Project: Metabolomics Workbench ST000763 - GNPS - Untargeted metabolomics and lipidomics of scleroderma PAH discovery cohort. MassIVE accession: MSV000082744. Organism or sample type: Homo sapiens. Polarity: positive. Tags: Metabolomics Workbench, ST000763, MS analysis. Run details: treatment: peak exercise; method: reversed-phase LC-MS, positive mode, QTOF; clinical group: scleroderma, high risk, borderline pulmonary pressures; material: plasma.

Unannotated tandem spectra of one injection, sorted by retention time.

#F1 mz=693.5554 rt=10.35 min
| Mass | Intensity |
| ----- | ----- |
| 325.2156 | 11 |
| 693.5602 | 100 |

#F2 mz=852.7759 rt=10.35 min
| Mass | Intensity |
| ----- | ----- |
| 551.4857 | 4 |
| 552.5005 | 7 |
| 553.5145 | 11 |
| 554.5130 | 12 |
| 555.5179 | 8 |
| 575.4929 | 3 |
| 576.5060 | 6 |
| 577.5117 | 15 |
| 578.5140 | 20 |
| 579.5162 | 13 |
| 580.5181 | 3 |
| 581.5255 | 4 |
| 817.6614 | 5 |
| 852.7759 | 100 |

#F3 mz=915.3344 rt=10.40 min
| Mass | Intensity |
| ----- | ----- |
| 609.8645 | 5 |
| 610.8716 | 49 |
| 611.8783 | 52 |
| 612.8839 | 32 |
| 613.8898 | 13 |
| 915.3296 | 100 |

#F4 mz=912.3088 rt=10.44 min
| Mass | Intensity |
| ----- | ----- |
| 591.5323 | 28 |
| 607.8530 | 18 |
| 608.8599 | 20 |
| 609.8642 | 20 |
| 610.8681 | 8 |
| 611.8747 | 11 |
| 612.8809 | 5 |
| 613.5190 | 6 |
| 615.5322 | 6 |
| 625.5137 | 4 |
| 625.5286 | 4 |
| 894.8625 | 11 |
| 895.7785 | 4 |
| 912.3104 | 100 |

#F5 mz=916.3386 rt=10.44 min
| Mass | Intensity |
| ----- | ----- |
| 610.8728 | 4 |
| 611.8772 | 46 |
| 612.8834 | 40 |
| 613.8884 | 15 |
| 916.3371 | 100 |

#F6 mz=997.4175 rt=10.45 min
| Mass | Intensity |
| ----- | ----- |
| 88.0763 | 12 |
| 88.1130 | 48 |
| 89.1175 | 6 |
| 100.1110 | 11 |
| 997.4138 | 100 |

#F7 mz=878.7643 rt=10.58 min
| Mass | Intensity |
| ----- | ----- |
| 575.5038 | 4 |
| 576.5073 | 13 |
| 577.5172 | 47 |
| 578.5220 | 98 |
| 579.5255 | 100 |
| 580.5380 | 12 |
| 581.5412 | 12 |
| 603.5348 | 20 |
| 604.5383 | 69 |
| 605.5415 | 79 |
| 861.7825 | 8 |

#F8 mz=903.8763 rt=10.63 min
| Mass | Intensity |
| ----- | ----- |
| 578.5222 | 4 |
| 601.5184 | 37 |
| 602.5217 | 67 |
| 603.5338 | 63 |
| 604.5363 | 100 |
| 605.5500 | 32 |
| 606.5524 | 58 |
| 630.5527 | 7 |
| 886.7927 | 20 |

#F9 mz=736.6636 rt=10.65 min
| Mass | Intensity |
| ----- | ----- |
| 88.0770 | 25 |
| 88.1137 | 12 |
| 116.1453 | 1 |
| 701.5753 | 2 |
| 736.6589 | 100 |

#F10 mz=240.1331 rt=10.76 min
| Mass | Intensity |
| ----- | ----- |
| 84.0820 | 6 |
| 85.0410 | 23 |
| 85.0801 | 2 |
| 113.0733 | 3 |
| 127.0871 | 57 |
| 149.0200 | 4 |
| 155.1193 | 2 |
| 170.0995 | 3 |
| 180.9782 | 5 |
| 198.0882 | 17 |
| 198.1224 | 4 |
| 240.1366 | 100 |

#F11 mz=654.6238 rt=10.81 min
| Mass | Intensity |
| ----- | ----- |
| 149.1342 | 4 |
| 203.1815 | 5 |
| 367.3379 | 56 |
| 369.3517 | 100 |
| 372.3529 | 4 |
| 381.3483 | 7 |
| 637.2958 | 12 |
| 654.6165 | 40 |

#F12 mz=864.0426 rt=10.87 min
| Mass | Intensity |
| ----- | ----- |
| 563.5394 | 51 |
| 564.5433 | 100 |
| 577.5173 | 11 |
| 578.5215 | 24 |
| 589.5549 | 39 |
| 590.5584 | 98 |
| 604.5389 | 5 |
| 846.7956 | 30 |

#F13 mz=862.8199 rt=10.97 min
| Mass | Intensity |
| ----- | ----- |
| 561.5211 | 6 |
| 563.5364 | 35 |
| 565.5540 | 42 |
| 575.5005 | 11 |
| 577.5184 | 8 |
| 589.5536 | 63 |
| 591.5662 | 7 |
| 603.5320 | 6 |
| 605.5507 | 3 |
| 845.7947 | 8 |
| 862.8109 | 100 |

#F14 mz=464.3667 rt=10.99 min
| Mass | Intensity |
| ----- | ----- |
| 74.0979 | 100 |
| 88.1133 | 7 |
| 447.1209 | 8 |

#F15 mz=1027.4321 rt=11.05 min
| Mass | Intensity |
| ----- | ----- |
| 633.9302 | 10 |
| 634.9319 | 100 |
| 635.9326 | 6 |
| 635.9545 | 8 |
| 760.0216 | 13 |
| 1027.4243 | 93 |

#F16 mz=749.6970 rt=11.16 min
| Mass | Intensity |
| ----- | ----- |
| 83.0916 | 2 |
| 100.1132 | 34 |
| 101.1167 | 2 |
| 184.0767 | 5 |
| 243.2068 | 2 |
| 321.1928 | 1 |
| 321.2058 | 2 |
| 369.3429 | 3 |
| 369.3616 | 4 |
| 372.3707 | 3 |
| 381.2349 | 4 |
| 630.5197 | 3 |
| 732.6408 | 3 |
| 749.7020 | 100 |

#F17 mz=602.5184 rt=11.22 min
| Mass | Intensity |
| ----- | ----- |
| 88.0767 | 4 |
| 88.1134 | 46 |
| 602.5167 | 100 |

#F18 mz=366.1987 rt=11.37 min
| Mass | Intensity |
| ----- | ----- |
| 88.1139 | 57 |
| 139.0125 | 4 |
| 201.0471 | 12 |
| 223.1103 | 6 |
| 279.0937 | 100 |
| 282.1857 | 4 |
| 296.9186 | 5 |
| 366.1986 | 38 |

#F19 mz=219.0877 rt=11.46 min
| Mass | Intensity |
| ----- | ----- |
| 54.9878 | 5 |
| 98.9758 | 100 |
| 158.9968 | 19 |
| 159.0326 | 35 |

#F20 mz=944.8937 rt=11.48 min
| Mass | Intensity |
| ----- | ----- |
| 369.3523 | 2 |
| 573.4805 | 2 |
| 601.5170 | 9 |
| 621.6151 | 2 |
| 645.6190 | 36 |
| 647.6334 | 44 |
| 671.6313 | 9 |
| 673.6500 | 9 |
| 927.8755 | 11 |
| 944.8881 | 100 |

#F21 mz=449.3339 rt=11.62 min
| Mass | Intensity |
| ----- | ----- |
| 59.0630 | 100 |
| 88.1113 | 6 |
| 283.1420 | 7 |
| 348.1990 | 4 |
| 350.3396 | 15 |
| 366.1781 | 8 |
| 366.2168 | 7 |
| 379.9089 | 6 |
| 389.1455 | 8 |
| 391.2084 | 5 |
| 407.1904 | 4 |
| 407.2170 | 5 |

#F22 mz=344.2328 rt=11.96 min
| Mass | Intensity |
| ----- | ----- |
| 88.1134 | 6 |
| 98.9848 | 16 |
| 174.9920 | 13 |
| 215.0251 | 6 |
| 250.9989 | 14 |
| 327.0079 | 35 |
| 327.0779 | 100 |
| 327.2017 | 14 |
| 344.2301 | 14 |

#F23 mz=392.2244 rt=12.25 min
| Mass | Intensity |
| ----- | ----- |
| 149.0224 | 100 |
| 150.0267 | 44 |
| 167.0337 | 12 |
| 168.0377 | 5 |
| 271.9398 | 5 |
| 280.1638 | 6 |
| 296.9154 | 5 |
| 314.9266 | 5 |
| 331.9516 | 5 |

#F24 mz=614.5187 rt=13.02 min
| Mass | Intensity |
| ----- | ----- |
| 83.0859 | 1 |
| 100.1127 | 24 |
| 252.9829 | 2 |
| 266.9989 | 2 |
| 281.0143 | 6 |
| 295.0298 | 2 |
| 309.0437 | 1 |
| 521.2603 | 1 |
| 563.3427 | 7 |
| 579.3781 | 8 |
| 579.5282 | 4 |
| 597.3789 | 3 |
| 597.4627 | 3 |
| 614.5173 | 100 |

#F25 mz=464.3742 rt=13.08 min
| Mass | Intensity |
| ----- | ----- |
| 74.0981 | 73 |
| 88.1137 | 4 |
| 343.0175 | 5 |
| 431.0881 | 6 |
| 447.1145 | 8 |
| 464.3742 | 100 |

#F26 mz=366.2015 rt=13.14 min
| Mass | Intensity |
| ----- | ----- |
| 88.1133 | 47 |
| 201.0462 | 11 |
| 223.1077 | 5 |
| 279.0927 | 100 |
| 366.1985 | 39 |

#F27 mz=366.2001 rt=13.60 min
| Mass | Intensity |
| ----- | ----- |
| 88.1133 | 44 |
| 201.0458 | 11 |
| 223.1070 | 4 |
| 279.0938 | 100 |
| 366.2012 | 34 |

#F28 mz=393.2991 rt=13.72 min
| Mass | Intensity |
| ----- | ----- |
| 100.1132 | 5 |
| 149.0232 | 62 |
| 150.0261 | 60 |
| 151.0281 | 39 |
| 167.0336 | 7 |
| 168.0370 | 7 |
| 169.0400 | 6 |
| 280.1646 | 5 |
| 281.1640 | 6 |
| 297.9174 | 5 |
| 310.1537 | 3 |
| 315.9289 | 3 |
| 332.9514 | 7 |
| 393.2934 | 100 |

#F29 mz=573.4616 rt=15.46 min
| Mass | Intensity |
| ----- | ----- |
| 59.0633 | 21 |
| 183.1144 | 1 |
| 453.1773 | 1 |
| 455.2197 | 2 |
| 513.1806 | 2 |
| 513.2344 | 3 |
| 522.2882 | 1 |
| 573.4644 | 100 |

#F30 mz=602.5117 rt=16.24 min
| Mass | Intensity |
| ----- | ----- |
| 88.0771 | 8 |
| 88.1134 | 31 |
| 525.2134 | 3 |
| 602.5069 | 100 |

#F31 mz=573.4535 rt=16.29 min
| Mass | Intensity |
| ----- | ----- |
| 59.0637 | 100 |
| 261.1067 | 4 |
| 415.2737 | 7 |
| 453.1920 | 9 |
| 455.2197 | 13 |
| 513.1832 | 5 |
| 513.1984 | 6 |
| 513.2153 | 6 |
| 513.2507 | 9 |

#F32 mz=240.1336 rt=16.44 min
| Mass | Intensity |
| ----- | ----- |
| 84.0828 | 2 |
| 85.0410 | 29 |
| 127.0869 | 59 |
| 149.0249 | 4 |
| 180.9783 | 13 |
| 198.0884 | 8 |
| 198.1230 | 4 |
| 223.1169 | 3 |
| 240.1344 | 100 |

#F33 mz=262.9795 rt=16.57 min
| Mass | Intensity |
| ----- | ----- |
| 82.9990 | 7 |
| 101.0096 | 10 |
| 101.9499 | 11 |
| 104.9932 | 43 |
| 132.1395 | 14 |
| 142.9754 | 6 |
| 143.0187 | 6 |
| 143.0553 | 15 |
| 162.0067 | 9 |
| 203.0305 | 5 |
| 203.0767 | 8 |
| 203.1125 | 15 |
| 222.0477 | 4 |
| 262.9818 | 100 |

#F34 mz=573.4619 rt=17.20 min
| Mass | Intensity |
| ----- | ----- |
| 59.0634 | 22 |
| 513.1810 | 3 |
| 513.2513 | 2 |
| 573.4651 | 100 |

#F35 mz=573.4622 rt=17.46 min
| Mass | Intensity |
| ----- | ----- |
| 59.0634 | 22 |
| 261.1145 | 2 |
| 513.1669 | 2 |
| 513.2443 | 2 |
| 573.4665 | 100 |

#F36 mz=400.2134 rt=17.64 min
| Mass | Intensity |
| ----- | ----- |
| 74.0991 | 9 |
| 88.0764 | 15 |
| 88.1133 | 100 |
| 339.9723 | 10 |

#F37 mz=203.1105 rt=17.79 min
| Mass | Intensity |
| ----- | ----- |
| 82.9991 | 100 |
| 98.0965 | 11 |
| 101.0094 | 68 |
| 101.9494 | 10 |
| 102.0930 | 5 |
| 142.9783 | 5 |
| 143.0196 | 20 |
| 143.0554 | 87 |
| 161.0960 | 5 |
| 161.9662 | 11 |
| 162.0065 | 6 |
| 162.0350 | 10 |
| 173.1049 | 5 |
| 203.1120 | 44 |

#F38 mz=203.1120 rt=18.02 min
| Mass | Intensity |
| ----- | ----- |
| 83.0004 | 100 |
| 101.0082 | 66 |
| 101.9516 | 8 |
| 101.9762 | 7 |
| 128.9503 | 13 |
| 142.0330 | 6 |
| 143.0206 | 54 |
| 143.0559 | 75 |
| 146.0705 | 5 |
| 151.0749 | 5 |
| 161.0959 | 8 |
| 173.1072 | 11 |
| 203.1104 | 41 |

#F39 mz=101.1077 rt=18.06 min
| Mass | Intensity |
| ----- | ----- |
| 55.0580 | 48 |
| 56.0608 | 80 |
| 59.0634 | 50 |
| 60.0487 | 6 |
| 83.0866 | 8 |
| 84.0908 | 100 |

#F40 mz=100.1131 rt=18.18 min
| Mass | Intensity |
| ----- | ----- |
| 53.0420 | 4 |
| 55.0581 | 100 |
| 83.0876 | 69 |
| 100.1137 | 57 |

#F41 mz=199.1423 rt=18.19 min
| Mass | Intensity |
| ----- | ----- |
| 54.9875 | 7 |
| 56.9683 | 10 |
| 85.0380 | 6 |
| 97.9936 | 10 |
| 98.9754 | 100 |
| 99.0136 | 7 |
| 138.9744 | 7 |
| 140.0014 | 19 |
| 157.0673 | 9 |
| 157.0950 | 16 |
| 157.9744 | 31 |
| 158.0137 | 66 |
| 180.9796 | 8 |
| 199.1440 | 58 |

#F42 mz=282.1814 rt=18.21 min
| Mass | Intensity |
| ----- | ----- |
| 127.0869 | 8 |
| 162.0048 | 22 |
| 180.1158 | 6 |
| 180.9767 | 100 |
| 183.1221 | 6 |
| 222.0014 | 6 |
| 223.1057 | 8 |
| 223.1385 | 16 |
| 240.1371 | 18 |
| 240.1644 | 20 |
| 240.9803 | 7 |
| 247.1069 | 9 |
| 265.1689 | 9 |
| 282.1847 | 50 |

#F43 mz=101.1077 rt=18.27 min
| Mass | Intensity |
| ----- | ----- |
| 55.0571 | 38 |
| 56.0604 | 93 |
| 59.0634 | 40 |
| 59.0711 | 7 |
| 83.0894 | 9 |
| 84.0910 | 100 |

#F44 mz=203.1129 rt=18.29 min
| Mass | Intensity |
| ----- | ----- |
| 82.9984 | 98 |
| 101.0093 | 99 |
| 101.9507 | 16 |
| 102.0911 | 4 |
| 142.9362 | 7 |
| 143.0195 | 26 |
| 143.0546 | 100 |
| 161.9692 | 7 |
| 161.9845 | 6 |
| 186.1245 | 7 |
| 203.1097 | 75 |

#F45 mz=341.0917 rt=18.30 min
| Mass | Intensity |
| ----- | ----- |
| 158.9064 | 4 |
| 165.0716 | 4 |
| 167.0898 | 5 |
| 181.0654 | 3 |
| 194.9208 | 3 |
| 214.9536 | 19 |
| 229.0450 | 11 |
| 236.9386 | 5 |
| 252.8796 | 5 |
| 280.9333 | 4 |
| 280.9803 | 5 |
| 296.8642 | 5 |
| 296.9529 | 3 |
| 341.0927 | 100 |
